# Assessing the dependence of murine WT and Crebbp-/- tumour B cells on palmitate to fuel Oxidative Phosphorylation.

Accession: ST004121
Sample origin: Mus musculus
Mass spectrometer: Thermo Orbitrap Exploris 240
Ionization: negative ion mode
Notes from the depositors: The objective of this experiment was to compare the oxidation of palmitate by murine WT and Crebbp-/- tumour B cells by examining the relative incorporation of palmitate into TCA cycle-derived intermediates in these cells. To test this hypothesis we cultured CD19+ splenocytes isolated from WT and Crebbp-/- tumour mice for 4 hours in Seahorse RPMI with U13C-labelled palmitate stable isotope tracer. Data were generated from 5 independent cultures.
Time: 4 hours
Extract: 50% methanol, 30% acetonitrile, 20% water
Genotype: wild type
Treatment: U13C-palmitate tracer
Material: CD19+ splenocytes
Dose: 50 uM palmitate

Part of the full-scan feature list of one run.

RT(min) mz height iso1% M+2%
2.44 213.186 2.4e5 - -
2.44 197.155 1.7e5 - -
2.44 175.124 1.3e5 - -
2.44 169.123 1.2e5 - -
2.44 108.082 9.8e4 - -
2.44 203.155 8.8e4 - -
2.44 222.041 5.4e4 - -
2.44 279.233 4.9e4 - -
2.44 141.029 4.3e4 - -
2.44 283.228 4.3e4 - -
2.44 135.096 3.5e4 - -
2.46 94.066 5.9e5 9 -
2.46 136.096 4.5e5 - -
2.46 171.139 2.4e5 12 -
2.46 150.112 1.6e5 - -
2.46 258.921 1.1e5 - -
2.46 241.181 7.9e4 - -
2.46 444.199 5.8e4 - -
2.46 240.927 5.6e4 - -
2.46 137.024 5.5e4 - -
2.46 163.088 5.0e4 - -
2.46 269.176 4.1e4 - -
2.46 313.165 3.9e4 - -
2.46 115.007 3.8e4 - -
2.46 160.077 3.6e4 - -
2.47 189.140 2.3e5 15 -
2.47 293.176 1.5e5 - -
2.47 165.058 1.3e5 - -
2.47 168.030 6.6e4 - -
2.47 211.170 6.4e4 - -
2.47 147.093 5.6e4 - -
2.47 108.009 4.8e4 - -
2.47 226.181 3.7e4 - -
2.49 196.025 2.3e5 - -
2.49 106.041 1.7e5 - -
2.49 83.025 1.4e5 - -
2.49 105.046 6.5e4 - -
2.49 213.015 5.2e4 - -
2.49 253.087 4.9e4 - -
2.49 149.072 4.4e4 - -
2.50 165.021 1.5e5 - -
2.50 197.958 7.5e4 - -
2.50 221.155 7.4e4 - -
2.50 138.988 5.7e4 - -
2.50 309.280 4.8e4 - -
2.50 199.007 4.5e4 - -
2.50 329.159 4.4e4 - -
2.52 239.140 5.8e5 - -
2.52 198.954 2.7e5 - -
2.52 382.206 1.3e5 - -
2.52 276.932 1.1e5 - -
2.52 169.060 7.0e4 - -
2.52 166.994 7.0e4 - -
2.52 247.137 6.9e4 - -
2.52 277.145 4.8e4 - -
2.52 866.555 3.7e4 - -
2.53 763.561 2.4e5 53 -
2.53 269.103 1.8e5 - -
2.53 79.957 1.2e5 - -
2.53 461.160 9.5e4 - -
2.53 332.065 6.3e4 - -
2.53 267.109 6.1e4 - -
2.53 874.674 4.9e4 - -
2.53 81.047 4.3e4 - -
2.53 95.986 3.6e4 - -
2.53 199.954 3.6e4 - -
2.55 154.087 2.6e5 - -
2.55 325.156 1.8e5 - -
2.55 116.929 1.6e5 - -
2.55 167.054 9.0e4 - -
2.55 473.283 8.5e4 - -
2.55 210.114 8.4e4 - -
2.55 767.543 7.2e4 - -
2.55 317.139 5.8e4 - -
2.55 807.595 5.7e4 61 -
2.55 246.057 5.4e4 - -
2.55 795.668 4.4e4 - -
2.55 421.227 4.1e4 - -
2.55 313.078 3.9e4 - -
2.57 311.169 6.4e5 21 -
2.57 325.184 5.8e5 19 -
2.57 171.103 5.4e5 - -
2.57 115.030 3.8e5 10 -
2.57 339.200 3.1e5 24 -
2.57 219.114 1.3e5 - -
2.57 182.989 1.3e5 - -
2.57 448.212 1.0e5 - -
2.57 261.113 9.3e4 - -
2.57 80.012 7.9e4 - -
2.57 258.968 7.4e4 - -
2.57 190.016 7.1e4 - -
2.57 365.088 5.5e4 - -
2.57 188.952 4.8e4 - -
2.57 750.544 3.9e4 - -
2.58 381.203 6.3e5 - -
2.58 115.004 6.2e5 6 -
2.58 140.025 4.4e5 - -
2.58 386.182 4.0e5 - -
2.58 179.989 3.0e5 - -
2.58 112.986 2.5e5 - -
